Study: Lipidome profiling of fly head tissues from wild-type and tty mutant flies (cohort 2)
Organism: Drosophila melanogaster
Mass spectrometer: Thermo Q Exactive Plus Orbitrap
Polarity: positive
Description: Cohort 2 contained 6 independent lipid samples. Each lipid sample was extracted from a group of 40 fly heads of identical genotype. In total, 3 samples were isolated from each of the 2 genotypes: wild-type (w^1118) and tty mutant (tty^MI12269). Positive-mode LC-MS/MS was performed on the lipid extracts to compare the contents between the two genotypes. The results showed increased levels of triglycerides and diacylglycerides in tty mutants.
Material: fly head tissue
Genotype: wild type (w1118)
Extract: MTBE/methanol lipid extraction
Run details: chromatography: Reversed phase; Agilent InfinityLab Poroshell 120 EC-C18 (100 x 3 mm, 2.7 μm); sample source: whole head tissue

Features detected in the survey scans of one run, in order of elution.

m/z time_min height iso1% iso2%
446.280 11.07 1.3e5 - -
363.237 11.08 5.1e5 - -
637.388 11.08 3.0e5 42 -
703.419 11.08 2.3e5 51 -
643.407 11.08 1.8e5 42 -
379.252 11.09 5.1e5 - -
319.224 11.09 3.4e5 - -
417.169 11.09 2.9e5 - -
453.334 11.09 1.9e5 31 -
421.292 11.09 1.9e5 25 54
427.320 11.09 1.5e5 - -
566.367 11.09 1.4e5 - -
758.525 11.10 2.8e5 - -
380.218 11.10 2.6e5 - -
622.418 11.10 2.3e5 - -
719.391 11.10 1.4e5 - -
321.201 11.10 1.2e5 - -
923.637 11.11 1.3e5 67 -
531.488 11.12 5.0e5 41 8
445.277 11.12 4.4e5 - -
649.457 11.12 1.6e5 - -
467.223 11.12 1.3e5 39 -
736.512 11.13 2.3e5 85 -
597.400 11.13 1.3e5 40 -
403.230 11.13 1.2e5 - -
408.308 11.13 1.1e6 29 5
305.244 11.13 3.4e5 - -
489.217 11.13 3.0e5 28 -
687.441 11.13 2.0e5 - -
483.200 11.13 1.8e5 34 -
925.519 11.14 2.6e5 51 -
574.384 11.14 1.8e5 - -
424.282 11.14 1.6e5 25 -
552.402 11.15 2.9e5 29 -
519.488 11.18 4.5e5 39 8
470.420 11.18 1.2e5 35 -
714.499 11.19 1.7e5 94 -
339.287 11.19 1.6e5 - -
313.211 11.19 1.6e5 - -
306.276 11.20 5.2e5 22 -
465.334 11.20 1.4e5 30 -
431.384 11.21 1.2e5 - -
473.431 11.25 2.4e5 29 -
692.486 11.26 1.4e5 74 -
532.337 11.26 4.0e5 33 -
482.360 11.26 2.8e5 - -
989.496 11.28 1.3e5 - -
344.984 11.29 1.3e5 - -
958.456 11.32 4.1e5 63 19
411.299 11.32 2.2e5 26 -
566.462 11.32 1.3e5 - -
927.134 11.32 1.2e5 - -
916.409 11.32 2.1e5 74 -
944.417 11.33 1.7e5 52 -
918.886 11.34 1.6e5 132 -
904.620 11.35 1.5e5 105 -
939.910 11.35 1.4e5 110 -
943.420 11.35 1.4e5 - -
915.837 11.35 1.4e5 61 -
902.895 11.36 8.4e5 32 -
948.852 11.36 1.9e5 71 -
882.607 11.36 1.9e5 100 -
1046.460 11.37 3.4e5 127 -
1185.571 11.37 2.7e5 102 34
990.355 11.38 4.7e5 32 -
905.403 11.38 3.0e5 - -
518.347 11.38 1.9e5 40 -
1087.963 11.38 1.2e5 - -
377.197 11.38 3.5e5 - -
465.217 11.38 2.8e5 - -
415.272 11.38 2.6e5 27 -
421.277 11.38 2.4e5 27 15
317.185 11.38 2.4e5 - -
355.215 11.38 2.3e5 - -
579.433 11.38 1.8e5 36 -
522.436 11.38 1.6e5 - -
948.350 11.38 1.4e5 92 -
310.310 11.39 4.3e5 - -
523.302 11.39 3.3e5 30 -
459.352 11.39 1.5e5 40 -
356.292 11.39 1.3e5 - -
393.169 11.39 1.3e5 - -
343.284 11.39 1.3e5 - -
547.458 11.40 1.2e5 - -
989.352 11.41 7.0e5 - -
459.200 11.41 2.1e5 - -
443.222 11.41 2.0e5 25 -
333.295 11.41 1.2e5 - -
478.177 11.42 2.9e5 31 -
463.300 11.42 1.9e5 - -
345.218 11.42 1.3e5 - -
332.292 11.44 5.3e5 - -
861.095 11.44 2.1e5 - -
431.292 11.44 1.2e5 - -
437.255 11.45 1.5e5 - -
341.305 11.45 3.8e5 24 -
465.207 11.45 1.8e5 26 -
304.899 11.45 1.1e5 - -
433.335 11.46 3.9e5 - -
397.271 11.47 2.7e5 30 -
